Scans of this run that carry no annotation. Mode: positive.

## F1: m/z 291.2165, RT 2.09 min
(275.018 30%), (274.046 80%), (256.898 33%), (250.194 34%), (246.163 20%),
(238.126 19%), (231.927 64%), (223.752 19%), (214.153 28%), (210.062 100%),
(202.894 48%), (201.118 27%), (198.126 20%), (197.189 40%), (191.887 21%),
(181.893 19%), (163.946 26%), (152.099 19%), (150.944 21%), (148.936 18%),
(144.863 22%), (126.860 26%), (123.865 39%), (122.007 72%), (121.041 72%),
(110.966 29%), (108.109 22%), (106.031 46%), (105.009 39%), (88.951 45%),
(84.074 19%), (82.958 36%), (70.920 22%), (56.936 72%), (55.031 45%),
(45.001 56%)

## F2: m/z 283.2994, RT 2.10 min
(142.092 100%), (88.080 36%), (54.927 11%)

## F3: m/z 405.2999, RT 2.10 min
(369.901 14%), (354.037 14%), (343.745 17%), (316.185 19%), (301.995 42%),
(301.024 17%), (300.049 47%), (299.061 23%), (298.043 96%), (297.026 43%),
(296.071 19%), (293.249 12%), (291.010 15%), (285.234 16%), (242.069 67%),
(241.119 47%), (240.055 56%), (239.060 16%), (230.017 19%), (228.065 70%),
(227.115 76%), (226.157 29%), (225.853 46%), (224.945 30%), (224.151 20%),
(223.060 42%), (167.062 28%), (151.041 19%), (148.858 100%), (126.938 12%),
(111.036 15%), (100.966 12%), (99.067 25%), (73.053 23%), (71.001 64%),
(56.982 33%)

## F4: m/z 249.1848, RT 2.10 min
(232.086 100%), (228.975 7%), (227.271 7%), (221.971 18%), (214.208 8%),
(204.110 49%), (198.780 7%), (197.847 7%), (194.073 52%), (193.094 6%),
(178.079 8%), (176.801 6%), (176.037 9%), (175.135 7%), (166.142 6%),
(162.006 34%), (160.931 16%), (159.008 6%), (151.079 8%), (137.116 6%),
(132.138 6%), (129.074 7%), (127.020 6%), (114.946 8%), (101.120 48%),
(91.056 34%), (84.039 8%), (83.120 11%), (79.009 21%), (73.005 13%),
(71.883 8%), (59.002 44%), (56.949 42%), (55.925 13%), (55.086 15%),
(42.999 11%)

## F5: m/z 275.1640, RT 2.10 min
(257.025 74%), (229.154 98%), (220.945 18%), (219.127 29%), (216.894 26%),
(215.077 28%), (201.090 18%), (193.066 24%), (191.025 60%), (189.078 25%),
(186.922 28%), (180.835 22%), (177.075 19%), (175.085 20%), (173.034 22%),
(169.038 25%), (166.938 18%), (165.211 22%), (158.855 25%), (157.174 19%),
(151.166 28%), (137.074 39%), (135.142 69%), (133.171 41%), (123.078 54%),
(119.101 20%), (111.096 29%), (109.060 68%), (105.039 58%), (95.032 35%),
(90.986 22%), (88.933 47%), (83.069 25%), (70.960 23%), (69.020 100%),
(56.969 76%)

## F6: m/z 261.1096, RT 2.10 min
(243.110 100%), (219.215 62%), (217.131 26%), (216.163 34%), (215.019 37%),
(203.106 33%), (200.870 32%), (199.090 36%), (190.986 31%), (189.191 19%),
(187.030 45%), (172.927 38%), (170.116 17%), (168.923 23%), (162.903 20%),
(160.953 35%), (159.846 55%), (159.206 23%), (157.167 26%), (148.884 50%),
(147.081 52%), (143.190 21%), (133.000 21%), (121.156 22%), (118.942 30%),
(109.010 28%), (106.952 54%), (105.132 33%), (98.942 18%), (97.026 20%),
(95.037 21%), (92.996 17%), (83.074 22%), (80.898 32%), (56.953 43%),
(45.038 17%)

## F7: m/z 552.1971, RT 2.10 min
(444.994 4%), (371.277 15%), (370.974 23%), (370.132 10%), (369.125 23%),
(356.947 4%), (356.241 4%), (355.153 11%), (340.803 4%), (301.036 19%),
(300.074 16%), (299.291 9%), (298.947 20%), (297.179 30%), (296.146 7%),
(295.257 12%), (294.881 7%), (281.092 6%), (240.963 58%), (240.040 34%),
(239.035 100%), (228.988 4%), (227.022 36%), (226.087 14%), (225.095 47%),
(223.003 41%), (222.147 33%), (221.095 65%), (169.039 8%), (167.005 22%),
(151.007 5%), (150.051 6%), (149.004 23%), (72.981 9%)

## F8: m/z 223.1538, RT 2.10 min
(209.005 9%), (204.941 4%), (177.003 8%), (149.008 100%), (107.041 4%),
(95.013 3%), (93.043 11%), (92.001 4%), (91.060 23%), (81.014 3%),
(74.977 10%), (73.010 31%), (69.067 3%)

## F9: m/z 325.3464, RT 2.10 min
(307.061 51%), (289.305 21%), (282.960 19%), (271.005 14%), (267.223 13%),
(250.181 12%), (243.146 18%), (233.060 34%), (213.208 19%), (191.082 16%),
(187.018 12%), (175.160 18%), (163.184 13%), (151.965 22%), (148.962 17%),
(144.925 12%), (139.019 13%), (137.075 18%), (135.178 33%), (133.096 12%),
(127.037 11%), (123.112 42%), (115.132 15%), (111.149 44%), (109.130 38%),
(105.089 22%), (98.896 15%), (97.030 22%), (95.081 15%), (85.113 25%),
(83.117 53%), (71.032 55%), (69.026 47%), (59.068 23%), (57.011 100%),
(54.944 29%)

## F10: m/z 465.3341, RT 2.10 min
(448.317 10%), (433.379 10%), (433.049 18%), (405.965 13%), (393.260 9%),
(390.113 11%), (363.020 100%), (362.264 10%), (361.947 10%), (361.057 44%),
(344.973 9%), (343.054 34%), (341.061 27%), (325.896 18%), (301.229 10%),
(295.140 14%), (287.012 9%), (267.201 14%), (256.029 11%), (247.947 13%),
(247.289 27%), (240.211 12%), (225.141 25%), (223.053 53%), (205.031 11%),
(203.083 11%), (184.044 9%), (179.217 47%), (178.900 17%), (173.111 12%),
(148.108 9%), (146.178 20%), (135.163 9%), (109.122 9%), (107.940 12%),
(73.071 24%)

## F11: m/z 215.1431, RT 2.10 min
(198.210 4%), (197.043 13%), (187.012 12%), (185.066 8%), (180.033 6%),
(173.153 8%), (167.871 10%), (159.163 11%), (156.955 5%), (155.053 8%),
(145.156 9%), (141.929 5%), (141.050 5%), (136.993 5%), (131.126 12%),
(128.127 46%), (127.018 8%), (123.027 11%), (120.950 100%), (110.995 9%),
(109.043 8%), (106.991 6%), (105.030 4%), (101.100 10%), (100.033 58%),
(99.072 17%), (94.974 9%), (93.074 6%), (83.077 11%), (80.974 14%),
(72.994 14%), (70.989 6%), (69.003 11%), (66.998 8%), (56.945 18%),
(54.965 20%)

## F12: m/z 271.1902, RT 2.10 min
(254.272 11%), (253.085 27%), (235.091 7%), (230.102 8%), (228.988 23%),
(224.966 7%), (216.983 9%), (215.066 19%), (211.140 8%), (189.032 9%),
(187.132 13%), (175.121 18%), (173.102 7%), (162.908 7%), (159.099 6%),
(142.092 100%), (136.867 12%), (135.052 17%), (130.144 44%), (123.090 11%),
(121.051 10%), (119.143 8%), (109.142 17%), (107.072 6%), (99.900 7%),
(98.893 29%), (97.040 7%), (95.114 20%), (88.078 50%), (81.023 19%),
(71.027 8%), (69.048 15%), (66.992 8%), (57.950 6%), (57.055 31%),
(54.927 25%)

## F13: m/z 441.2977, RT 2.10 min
(419.933 3%), (407.012 5%), (396.416 5%), (389.337 5%), (388.110 5%),
(353.108 38%), (352.163 5%), (327.173 5%), (301.052 4%), (244.145 3%),
(232.851 3%), (217.232 5%), (99.974 31%), (99.010 100%), (86.949 6%),
(59.007 16%)

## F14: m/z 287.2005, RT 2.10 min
(271.175 16%), (269.312 63%), (268.999 20%), (231.176 20%), (229.183 19%),
(227.151 29%), (226.214 20%), (224.966 11%), (218.109 36%), (215.034 27%),
(213.224 15%), (203.169 13%), (200.934 14%), (183.087 18%), (179.153 12%),
(177.097 12%), (175.040 13%), (173.010 15%), (170.979 27%), (162.990 28%),
(161.977 54%), (160.990 31%), (157.066 19%), (147.057 13%), (124.868 19%),
(116.998 42%), (110.966 100%), (107.059 12%), (100.956 13%), (95.128 16%),
(80.977 33%), (72.987 27%), (69.038 96%), (63.003 41%), (56.947 22%),
(54.974 51%)

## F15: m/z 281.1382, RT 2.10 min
(266.977 100%), (264.963 54%), (263.230 8%), (262.896 6%), (234.866 6%),
(220.058 6%), (217.073 6%), (208.985 6%), (206.955 8%), (203.160 7%),
(189.073 8%), (183.013 6%), (171.156 5%), (165.212 7%), (151.033 13%),
(150.005 14%), (148.933 13%), (137.133 7%), (135.130 10%), (133.139 7%),
(127.147 6%), (123.160 5%), (119.049 10%), (113.084 5%), (109.025 18%),
(107.006 5%), (99.119 12%), (97.136 17%), (95.084 24%), (91.042 44%),
(83.053 8%), (81.020 8%), (73.060 55%), (68.994 15%), (66.983 6%),
(57.021 21%)

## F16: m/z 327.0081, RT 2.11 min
(310.060 4%), (239.120 100%), (233.864 4%), (233.033 9%), (226.965 5%),
(224.988 24%), (222.101 4%), (221.071 69%), (154.048 7%), (98.976 27%),
(95.124 4%), (90.944 11%), (84.864 3%), (73.059 4%), (56.940 10%)

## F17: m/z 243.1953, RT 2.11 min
(227.230 18%), (225.998 23%), (225.047 48%), (215.245 17%), (201.991 31%),
(201.039 43%), (197.103 36%), (183.236 35%), (177.889 18%), (175.954 17%),
(168.996 23%), (164.946 19%), (152.018 17%), (147.158 34%), (145.020 44%),
(142.882 18%), (132.964 19%), (127.080 25%), (124.957 21%), (123.005 22%),
(118.995 23%), (116.946 16%), (113.143 100%), (109.001 16%), (107.071 16%),
(105.013 23%), (98.994 27%), (97.086 38%), (94.952 24%), (86.029 32%),
(83.084 29%), (81.061 16%), (71.041 34%), (69.021 42%), (67.033 20%),
(57.007 35%)

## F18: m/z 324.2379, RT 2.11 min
(307.133 9%), (306.199 10%), (301.288 12%), (300.966 14%), (278.045 19%),
(271.005 11%), (266.003 12%), (262.997 8%), (255.043 11%), (250.104 10%),
(239.884 10%), (236.990 13%), (223.080 11%), (219.012 13%), (216.242 10%),
(214.116 15%), (181.073 14%), (177.125 14%), (175.212 29%), (173.095 9%),
(162.946 10%), (161.923 11%), (161.197 16%), (154.887 19%), (145.176 14%),
(122.944 11%), (117.081 9%), (114.934 30%), (104.142 10%), (101.064 75%),
(98.945 11%), (87.035 45%), (73.007 9%), (70.061 12%), (59.003 100%),
(56.916 50%)

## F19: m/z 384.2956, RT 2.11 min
(367.240 17%), (366.698 9%), (366.087 34%), (356.357 8%), (349.253 22%),
(331.340 11%), (327.968 8%), (321.121 9%), (320.042 8%), (316.688 8%),
(307.781 8%), (302.375 9%), (268.859 8%), (267.214 13%), (263.058 48%),
(260.830 9%), (243.040 18%), (241.208 8%), (232.755 15%), (225.198 15%),
(203.808 8%), (201.856 13%), (195.989 9%), (148.999 11%), (133.083 11%),
(125.133 12%), (117.041 21%), (114.929 21%), (113.017 8%), (110.005 15%),
(106.982 8%), (99.026 9%), (84.925 11%), (83.105 19%), (69.026 11%),
(59.001 100%)

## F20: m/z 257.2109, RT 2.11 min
(239.161 16%), (229.025 12%), (215.266 12%), (211.035 15%), (199.040 15%),
(197.037 21%), (189.106 9%), (183.124 9%), (173.064 8%), (168.874 6%),
(160.949 11%), (157.932 10%), (149.066 8%), (143.070 14%), (142.047 26%),
(141.028 10%), (135.953 56%), (134.935 18%), (133.048 12%), (130.949 9%),
(122.047 53%), (113.099 6%), (111.112 11%), (109.088 23%), (107.972 100%),
(105.071 10%), (99.075 12%), (97.106 8%), (91.037 7%), (87.075 10%),
(85.005 13%), (80.974 6%), (80.113 14%), (71.004 30%), (56.949 56%),
(54.977 13%)

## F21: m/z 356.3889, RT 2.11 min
(338.199 16%), (321.300 9%), (310.059 9%), (286.110 100%), (285.701 16%),
(285.070 37%), (270.111 12%), (269.786 8%), (268.871 8%), (261.279 7%),
(260.318 13%), (249.154 16%), (227.758 11%), (227.021 11%), (208.960 10%),
(199.199 8%), (191.246 6%), (182.122 8%), (177.023 9%), (161.079 18%),
(133.070 11%), (117.962 8%), (114.104 12%), (105.049 8%), (97.028 7%),
(91.905 18%), (91.024 93%), (86.961 16%), (85.875 14%), (80.936 8%),
(73.878 25%), (72.990 91%), (71.070 31%), (68.987 21%), (59.034 16%),
(57.002 65%)

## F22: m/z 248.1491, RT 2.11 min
(231.024 35%), (221.096 8%), (212.905 14%), (206.875 7%), (203.130 7%),
(193.166 100%), (191.097 10%), (189.158 7%), (188.843 8%), (175.165 12%),
(171.016 7%), (165.145 7%), (163.142 8%), (161.008 79%), (160.012 17%),
(151.052 10%), (148.950 9%), (145.160 10%), (142.094 6%), (137.072 31%),
(135.140 23%), (133.073 35%), (131.007 16%), (123.039 9%), (120.978 7%),
(119.011 6%), (118.153 47%), (114.969 14%), (109.023 18%), (107.072 12%),
(94.977 14%), (86.066 9%), (82.968 9%), (68.961 10%), (58.946 24%),
(56.960 47%)

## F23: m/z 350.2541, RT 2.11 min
(333.220 13%), (332.388 30%), (331.856 12%), (314.255 12%), (307.114 11%),
(305.866 20%), (273.253 21%), (272.008 12%), (260.934 14%), (252.165 9%),
(242.773 19%), (229.874 22%), (218.033 16%), (209.972 13%), (209.026 31%),
(207.913 22%), (206.180 18%), (192.193 14%), (183.106 17%), (171.159 75%),
(168.209 11%), (162.902 24%), (160.908 9%), (147.956 38%), (147.105 52%),
(137.069 12%), (134.887 15%), (123.109 30%), (119.938 38%), (114.921 22%),
(112.949 33%), (107.068 16%), (99.025 100%), (57.942 16%), (56.940 44%),
(55.018 13%)

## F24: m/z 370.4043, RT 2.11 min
(328.122 29%), (300.070 100%), (299.084 40%), (297.783 3%), (283.787 5%),
(282.871 4%), (281.941 15%), (280.884 3%), (226.137 5%), (168.007 53%),
(166.980 88%), (165.128 4%), (150.006 56%), (149.083 89%), (111.092 3%),
(99.096 6%), (92.116 5%), (91.059 8%), (73.098 9%), (70.970 4%),
(68.942 4%), (56.904 8%)

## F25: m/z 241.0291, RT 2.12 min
(241.033 100%), (223.122 33%), (215.160 6%), (212.973 18%), (196.879 58%),
(185.078 13%), (162.928 5%), (159.052 17%), (156.960 23%), (153.064 7%),
(149.057 6%), (146.995 5%), (140.911 12%), (138.914 5%), (135.165 10%),
(124.905 5%), (123.159 5%), (121.132 12%), (114.052 11%), (110.841 4%),
(109.063 13%), (107.120 6%), (104.942 11%), (100.071 4%), (97.087 12%),
(95.097 5%), (93.102 6%), (90.914 8%), (86.067 18%), (84.881 5%),
(83.043 18%), (73.066 7%), (68.936 12%), (67.001 8%), (56.928 21%),
(54.955 17%)

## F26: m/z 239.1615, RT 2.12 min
(221.069 100%), (210.905 3%), (203.056 8%), (183.066 8%), (179.156 6%),
(166.950 3%), (162.957 4%), (155.069 3%), (151.019 3%), (148.934 7%),
(135.034 5%), (133.002 11%), (127.065 4%), (125.161 3%), (123.099 17%),
(121.075 5%), (119.046 12%), (109.033 8%), (104.994 17%), (97.074 6%),
(95.080 10%), (93.122 5%), (92.042 5%), (91.056 48%), (89.031 21%),
(83.119 5%), (75.082 3%), (73.018 46%), (71.056 5%), (58.973 6%),
(56.966 20%), (54.956 4%)

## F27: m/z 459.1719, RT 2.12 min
(442.724 5%), (442.188 7%), (383.035 5%), (370.440 11%), (369.990 5%),
(356.154 7%), (314.077 5%), (313.243 10%), (301.222 6%), (300.158 76%),
(299.730 8%), (299.027 66%), (296.168 26%), (295.052 10%), (284.029 6%),
(281.785 12%), (279.106 6%), (276.766 5%), (269.992 6%), (243.128 7%),
(240.120 51%), (238.976 91%), (227.965 13%), (227.024 19%), (225.923 84%),
(225.001 100%), (221.959 48%), (221.030 50%), (168.189 7%), (167.885 16%),
(167.029 56%), (149.981 33%), (148.941 74%), (92.104 10%), (91.076 25%),
(73.066 22%)

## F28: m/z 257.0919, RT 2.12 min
(233.874 10%), (221.225 9%), (212.961 7%), (211.119 20%), (202.817 7%),
(199.121 34%), (187.165 17%), (183.024 20%), (170.840 11%), (161.150 11%),
(156.924 10%), (154.967 14%), (145.076 13%), (142.057 25%), (140.909 16%),
(136.936 14%), (136.016 67%), (133.124 8%), (126.902 11%), (123.140 12%),
(121.989 13%), (121.099 14%), (117.093 12%), (111.006 11%), (109.094 23%),
(108.037 100%), (99.072 15%), (95.051 25%), (92.996 7%), (83.033 22%),
(81.065 15%), (70.986 16%), (68.981 29%), (67.053 7%), (56.991 57%),
(54.978 11%)

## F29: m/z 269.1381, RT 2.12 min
(241.996 3%), (229.133 4%), (227.959 5%), (217.191 5%), (210.099 3%),
(163.949 4%), (158.034 28%), (150.987 6%), (125.937 4%), (112.999 4%),
(109.079 5%), (108.120 4%), (102.881 5%), (100.109 42%), (99.032 100%),
(95.999 4%), (95.097 5%), (73.980 3%), (71.071 13%), (69.047 7%),
(58.043 4%), (56.939 21%), (56.017 15%), (54.968 44%), (44.932 5%)

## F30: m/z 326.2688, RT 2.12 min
(308.245 5%), (291.193 7%), (290.061 5%), (263.205 5%), (262.145 5%),
(248.062 8%), (238.896 7%), (226.207 7%), (225.163 8%), (202.181 7%),
(193.099 6%), (187.179 6%), (184.993 5%), (183.095 42%), (178.904 7%),
(174.897 5%), (165.131 5%), (164.803 7%), (163.996 7%), (147.006 7%),
(142.038 9%), (123.059 8%), (121.064 39%), (117.057 15%), (115.112 9%),
(109.033 11%), (100.915 5%), (95.042 10%), (89.004 19%), (88.070 22%),
(87.046 6%), (86.030 14%), (85.003 18%), (80.986 4%), (71.062 28%),
(58.960 100%)

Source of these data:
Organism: Homo sapiens
Acquired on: Orbitrap Eclipse
Method: MS/MS in quadrupole linear ion trap
Material: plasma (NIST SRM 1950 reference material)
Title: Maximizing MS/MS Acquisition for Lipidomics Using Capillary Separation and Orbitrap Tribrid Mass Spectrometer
